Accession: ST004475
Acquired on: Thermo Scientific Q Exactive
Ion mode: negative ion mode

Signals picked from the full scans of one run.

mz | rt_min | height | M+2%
185.155 | 1.91 | 4.8e4 | -
213.186 | 1.91 | 4.5e4 | -
153.092 | 1.91 | 4.1e4 | -
177.092 | 1.91 | 4.0e4 | -
578.302 | 1.92 | 3.5e5 | -
259.119 | 1.92 | 3.5e5 | -
221.155 | 1.92 | 3.3e5 | -
265.075 | 1.92 | 3.2e5 | -
241.073 | 1.92 | 3.1e5 | -
480.310 | 1.92 | 3.1e5 | -
365.247 | 1.92 | 2.9e5 | -
95.025 | 1.92 | 2.9e5 | -
205.035 | 1.92 | 2.9e5 | -
840.576 | 1.92 | 2.9e5 | -
269.212 | 1.92 | 2.9e5 | -
333.092 | 1.92 | 2.9e5 | -
213.150 | 1.92 | 2.8e5 | -
273.135 | 1.92 | 2.7e5 | -
199.170 | 1.92 | 2.7e5 | -
578.346 | 1.92 | 2.6e5 | -
319.176 | 1.92 | 2.6e5 | -
430.390 | 1.92 | 2.6e5 | -
356.104 | 1.92 | 2.5e5 | -
123.057 | 1.92 | 2.5e5 | -
355.153 | 1.92 | 2.4e5 | -
317.161 | 1.92 | 2.2e5 | -
331.177 | 1.92 | 2.2e5 | -
816.532 | 1.92 | 2.1e5 | 34
192.049 | 1.92 | 2.0e5 | -
105.017 | 1.92 | 2.0e5 | -
129.020 | 1.92 | 2.0e5 | -
512.269 | 1.92 | 1.9e5 | -
333.192 | 1.92 | 1.8e5 | -
554.302 | 1.92 | 1.8e5 | -
253.145 | 1.92 | 1.5e5 | -
333.156 | 1.92 | 1.5e5 | -
184.098 | 1.92 | 1.5e5 | -
242.122 | 1.92 | 1.5e5 | -
599.320 | 1.92 | 1.5e5 | -
163.077 | 1.92 | 1.4e5 | -
